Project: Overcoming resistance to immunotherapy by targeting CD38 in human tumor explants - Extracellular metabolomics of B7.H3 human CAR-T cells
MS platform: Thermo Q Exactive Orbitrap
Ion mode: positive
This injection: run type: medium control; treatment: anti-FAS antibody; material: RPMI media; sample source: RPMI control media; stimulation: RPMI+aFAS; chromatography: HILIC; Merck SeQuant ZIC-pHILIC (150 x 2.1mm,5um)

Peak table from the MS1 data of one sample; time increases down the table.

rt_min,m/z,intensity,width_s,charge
11.13,392.288,3.3e5,245,-
11.13,143.129,3.3e5,14,-
11.15,175.119,2.6e6,20,1
11.15,217.130,6.8e5,24,-
11.15,553.180,6.7e5,10,1
11.15,198.113,5.2e5,115,-
11.15,265.103,4.6e5,47,-
11.15,147.085,3.5e5,57,-
11.17,314.108,1.2e6,12,-
11.17,184.108,1.1e6,75,-
11.17,111.044,6.2e5,16,-
11.17,174.088,3.6e5,16,-
11.19,291.155,7.2e5,12,-
11.19,231.061,5.2e5,9,-
11.19,284.197,3.1e5,25,-
11.21,206.114,5.9e5,15,-
11.21,278.087,4.1e5,13,-
11.21,260.088,3.3e5,10,-
11.23,274.056,1.4e6,10,-
11.23,130.086,8.6e5,18,-
11.23,331.147,4.8e5,14,-
11.23,351.150,4.8e5,21,-
11.23,231.011,4.0e5,26,-
11.23,305.146,3.4e5,13,-
11.25,210.061,3.1e6,9,1
11.25,315.152,2.8e6,14,1
11.25,323.156,1.5e6,12,1
11.25,362.069,7.2e5,14,-
11.25,291.082,6.8e5,8,-
11.25,369.101,5.0e5,9,-
11.25,364.098,4.9e5,13,-
11.25,118.065,3.7e5,55,-
11.27,252.993,1.2e6,28,-
11.27,181.009,7.1e5,37,-
11.27,291.130,5.0e5,12,-
11.27,207.061,3.1e5,16,-
11.29,365.083,1.2e6,17,-
11.29,204.148,8.3e5,16,-
11.29,172.108,4.5e5,21,-
11.29,414.951,3.8e5,25,-
11.29,419.079,3.7e5,9,-
11.31,138.055,1.6e6,13,-
11.31,300.108,1.3e6,13,1
11.31,282.097,4.0e5,13,-
11.31,158.129,3.9e5,16,-
11.31,120.045,3.7e5,13,-
11.33,234.122,3.4e5,13,-
11.35,203.141,4.7e5,14,-
11.35,203.143,4.1e5,13,-
11.38,157.080,4.5e5,42,-
11.40,299.037,5.8e5,13,-
11.40,417.064,5.1e5,12,-
11.42,309.129,1.6e6,5,-
11.42,258.061,1.1e6,9,-
11.42,342.140,5.5e5,6,-
11.44,427.095,1.6e6,12,1
11.44,247.056,9.4e5,10,1
11.44,221.150,5.6e5,13,-
11.46,434.106,8.2e5,10,1
11.46,452.081,6.9e5,10,1
11.46,236.124,6.1e5,22,-
11.46,329.047,4.7e5,13,-
11.54,145.061,8.9e5,19,-
11.56,381.065,6.7e5,11,-
11.56,411.111,3.4e5,14,-
11.56,273.072,3.2e5,9,-
11.58,295.094,1.9e6,13,1
11.58,464.130,1.1e6,13,1
11.64,276.155,6.0e5,11,1
11.66,346.088,3.9e5,14,1
11.66,273.119,3.3e5,9,-
11.68,234.077,5.9e5,47,-
11.70,293.102,6.0e5,14,1
11.70,499.225,3.7e5,13,1
11.72,192.051,7.9e5,11,1
11.77,173.104,9.9e5,13,1
11.77,291.155,6.9e5,26,1
11.77,273.145,5.1e5,24,-
11.83,364.099,2.3e6,13,1
11.83,386.081,3.7e5,13,1
11.85,331.148,5.8e5,25,1
11.87,201.984,1.0e6,12,-
11.87,369.054,5.8e5,11,1
11.87,238.038,4.4e5,11,-
11.89,347.072,1.8e6,13,1
11.93,147.113,7.0e5,21,1
11.95,619.167,2.3e6,13,1
11.95,307.077,1.3e6,13,1
11.99,123.040,1.7e6,17,1
11.99,164.067,9.4e5,18,1
11.99,195.025,7.2e5,10,-
12.09,262.888,6.8e5,21,-
12.11,142.939,9.4e5,21,-
12.13,183.965,3.6e5,20,-
12.15,657.236,6.9e5,39,-
12.15,292.103,6.3e5,41,-
12.19,201.040,8.9e5,13,1
12.21,133.028,5.1e5,8,-
12.21,248.022,3.9e5,8,-
12.23,137.983,4.7e5,14,-
